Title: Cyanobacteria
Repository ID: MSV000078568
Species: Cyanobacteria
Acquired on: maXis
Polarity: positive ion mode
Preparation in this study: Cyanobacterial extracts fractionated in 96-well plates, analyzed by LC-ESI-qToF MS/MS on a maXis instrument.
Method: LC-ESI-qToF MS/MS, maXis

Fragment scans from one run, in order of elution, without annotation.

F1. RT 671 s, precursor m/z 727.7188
125.106 (46), 144.003 (43), 307.225 (58), 388.853 (47), 422.884 (59), 430.920 (65), 569.316 (45), 657.357 (53), 685.433 (100), 725.455 (54)

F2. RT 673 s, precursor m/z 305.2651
126.998 (25), 156.140 (31), 236.982 (30), 244.169 (25), 251.170 (25), 254.222 (22), 287.015 (23), 303.104 (100), 303.139 (53), 303.170 (31)

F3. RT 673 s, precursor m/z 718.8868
226.952 (47), 313.027 (40), 498.903 (64), 501.212 (40), 583.865 (44), 654.394 (46), 705.466 (41), 715.415 (100), 716.537 (40), 716.781 (54)

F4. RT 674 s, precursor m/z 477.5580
134.952 (44), 134.998 (100), 149.023 (72), 186.079 (41), 226.948 (50), 278.092 (63), 289.172 (41), 441.287 (85), 459.282 (74), 474.339 (45)

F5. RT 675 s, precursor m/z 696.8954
158.961 (28), 226.951 (56), 264.266 (49), 282.279 (70), 300.285 (37), 362.930 (30), 660.634 (47), 678.644 (100), 679.642 (48), 680.645 (27)

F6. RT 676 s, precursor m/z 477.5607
141.165 (47), 149.021 (48), 419.231 (39), 433.325 (74), 441.293 (58), 459.285 (61), 459.821 (41), 475.308 (100), 475.357 (46), 475.473 (63)

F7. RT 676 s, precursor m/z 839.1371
226.951 (100), 294.941 (13), 362.926 (10), 430.916 (11), 454.486 (10), 498.896 (11), 566.893 (35), 702.860 (26), 703.868 (13), 771.483 (15)

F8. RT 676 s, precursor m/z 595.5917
226.950 (47), 230.117 (32), 252.877 (39), 497.278 (38), 498.271 (50), 525.299 (100), 526.294 (35), 538.589 (33), 593.644 (38), 593.877 (31)

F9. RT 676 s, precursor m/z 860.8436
224.085 (37), 226.952 (70), 226.977 (40), 320.876 (34), 430.911 (49), 438.501 (44), 439.507 (50), 441.298 (100), 442.336 (34), 721.441 (35)

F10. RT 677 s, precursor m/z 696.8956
252.275 (24), 264.270 (43), 265.257 (24), 282.279 (58), 283.285 (34), 300.286 (44), 430.927 (26), 678.638 (100), 679.649 (43), 693.474 (34)

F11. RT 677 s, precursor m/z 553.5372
158.969 (6), 256.261 (7), 441.216 (16), 497.282 (100), 498.284 (37), 499.284 (14), 508.543 (28), 509.555 (12), 550.633 (8), 551.358 (53)

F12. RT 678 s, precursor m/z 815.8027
130.005 (88), 135.009 (81), 158.963 (75), 159.975 (82), 193.124 (72), 200.957 (71), 265.969 (100), 325.061 (87), 399.301 (68), 813.515 (82)

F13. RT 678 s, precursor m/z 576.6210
251.048 (32), 307.110 (69), 308.112 (14), 315.200 (14), 363.174 (82), 364.179 (14), 475.296 (56), 476.299 (35), 520.354 (100), 521.361 (35)

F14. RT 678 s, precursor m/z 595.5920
226.949 (12), 362.934 (10), 430.915 (9), 441.217 (14), 497.281 (100), 498.284 (19), 499.298 (10), 525.285 (12), 553.342 (18), 593.675 (8)

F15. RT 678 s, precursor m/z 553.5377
226.951 (5), 492.562 (4), 497.279 (100), 497.341 (4), 498.283 (33), 499.288 (8), 508.541 (24), 509.549 (10), 551.354 (32), 551.820 (4)

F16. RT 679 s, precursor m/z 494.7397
158.961 (30), 219.009 (22), 226.950 (100), 241.274 (22), 362.928 (28), 453.792 (32), 455.309 (62), 456.322 (30), 491.297 (31), 491.535 (22)

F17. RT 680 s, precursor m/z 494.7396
158.963 (28), 197.074 (21), 226.948 (64), 258.896 (20), 362.923 (43), 455.310 (100), 456.317 (25), 463.281 (23), 491.561 (22), 492.299 (26)

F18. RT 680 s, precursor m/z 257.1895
101.894 (56), 122.104 (51), 133.078 (58), 192.170 (65), 222.805 (51), 239.142 (100), 240.138 (50), 240.261 (58), 255.123 (62), 255.179 (49)

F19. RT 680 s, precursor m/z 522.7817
108.073 (55), 122.091 (60), 184.888 (56), 245.189 (58), 252.967 (55), 254.270 (55), 270.319 (100), 296.146 (56), 310.308 (56), 455.311 (96)

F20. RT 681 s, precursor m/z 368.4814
184.895 (9), 245.068 (8), 282.314 (100), 283.316 (30), 308.328 (16), 310.218 (8), 324.327 (11), 326.340 (80), 327.345 (12), 366.133 (9)

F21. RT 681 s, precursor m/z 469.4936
116.058 (46), 127.034 (42), 129.985 (65), 197.974 (35), 251.097 (38), 265.962 (89), 373.199 (43), 403.273 (39), 466.533 (100), 467.534 (54)

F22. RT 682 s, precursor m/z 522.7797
182.910 (67), 184.891 (60), 252.875 (64), 320.858 (71), 331.258 (58), 355.229 (74), 388.847 (100), 455.312 (65), 519.876 (69), 520.579 (81)

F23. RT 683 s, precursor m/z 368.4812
144.099 (9), 250.119 (10), 282.314 (100), 283.321 (39), 284.319 (15), 308.336 (13), 309.341 (12), 326.342 (95), 327.344 (24), 366.137 (17)

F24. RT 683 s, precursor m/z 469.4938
116.054 (38), 129.983 (43), 155.141 (34), 167.073 (35), 265.962 (100), 331.061 (36), 336.342 (37), 424.216 (41), 466.542 (72), 467.537 (82)

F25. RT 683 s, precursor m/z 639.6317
226.954 (100), 311.292 (35), 361.150 (34), 376.320 (36), 410.273 (34), 531.708 (35), 569.314 (56), 578.963 (32), 636.392 (34), 637.411 (56)

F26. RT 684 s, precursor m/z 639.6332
134.094 (29), 211.129 (32), 274.142 (31), 283.269 (34), 300.956 (57), 302.197 (29), 310.313 (31), 413.251 (57), 569.315 (100), 637.406 (33)

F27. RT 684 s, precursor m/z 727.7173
226.948 (48), 307.224 (53), 311.213 (27), 311.323 (25), 430.919 (25), 685.439 (100), 686.430 (63), 687.432 (41), 694.377 (27), 725.771 (24)

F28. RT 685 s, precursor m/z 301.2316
169.082 (69), 189.165 (64), 207.174 (63), 221.107 (65), 252.866 (53), 253.215 (64), 283.170 (100), 284.191 (59), 299.161 (53), 299.195 (60)

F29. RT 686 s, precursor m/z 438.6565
157.079 (86), 186.221 (82), 217.105 (89), 242.286 (93), 285.315 (80), 350.267 (82), 372.242 (96), 379.467 (98), 430.899 (88), 436.228 (100)

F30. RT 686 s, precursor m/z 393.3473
117.066 (47), 156.982 (42), 158.969 (100), 216.182 (38), 226.950 (69), 271.085 (39), 283.322 (37), 328.282 (37), 355.334 (38), 391.196 (83)
